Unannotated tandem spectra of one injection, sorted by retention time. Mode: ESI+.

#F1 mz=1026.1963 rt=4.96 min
# M/Z,norm. int.
277.034,75
291.014,4
303.013,84
319.008,10
375.071,5
393.081,31
445.040,4
506.062,4
519.114,8
839.129,100

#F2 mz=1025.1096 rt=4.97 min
# M/Z,norm. int.
303.014,39
337.018,15
351.035,56
383.002,23
438.993,16
453.009,17
477.066,19
499.014,24
505.059,64
1025.110,100

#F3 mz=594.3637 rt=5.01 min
# M/Z,norm. int.
81.034,3
87.044,4
104.071,37
152.057,3
217.084,2
419.257,3
437.269,17
455.279,100
473.290,55
491.299,10

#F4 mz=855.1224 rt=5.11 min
# M/Z,norm. int.
235.023,8
263.018,5
273.003,6
275.018,5
291.013,5
319.008,28
337.018,82
393.081,28
445.039,5
855.124,100

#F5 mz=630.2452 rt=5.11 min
# M/Z,norm. int.
163.039,21
220.097,10
289.155,5
306.181,15
440.217,15
450.203,2
451.185,4
468.213,100
630.244,15

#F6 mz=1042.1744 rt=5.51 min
# M/Z,norm. int.
81.034,18
109.028,19
219.029,14
235.024,21
263.018,20
319.009,45
337.018,63
375.070,14
393.081,78
855.122,100

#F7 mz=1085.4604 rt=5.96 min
# M/Z,norm. int.
287.055,100
437.268,8
449.109,4
455.279,33
455.335,4
473.289,26
491.300,3
685.882,2
747.614,3
789.552,2

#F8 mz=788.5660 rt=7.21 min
# M/Z,norm. int.
184.074,3
250.252,3
280.263,100
298.274,14
455.279,11

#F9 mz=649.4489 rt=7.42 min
# M/Z,norm. int.
131.107,6
177.088,96
193.120,33
207.099,50
223.130,100
253.140,64
269.172,8
283.152,4
299.183,9
369.224,5

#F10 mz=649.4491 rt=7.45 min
# M/Z,norm. int.
131.107,6
177.088,97
193.120,37
207.099,52
223.130,100
253.140,63
269.172,8
283.151,5
299.183,7
369.224,5

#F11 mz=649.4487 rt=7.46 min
# M/Z,norm. int.
131.107,6
177.088,96
193.119,37
207.099,56
223.130,100
253.140,64
269.171,9
283.151,4
299.183,9
369.224,5

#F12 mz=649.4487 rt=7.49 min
# M/Z,norm. int.
131.107,5
177.088,96
193.120,36
207.099,57
223.130,100
253.140,63
269.172,9
283.151,4
299.182,8
369.224,5

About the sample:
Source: Ricinus communis
Mass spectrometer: Orbitrap Fusion
This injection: setting: botanical garden, adult live plants; material: flower
Project: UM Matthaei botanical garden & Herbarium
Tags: Plant peptides
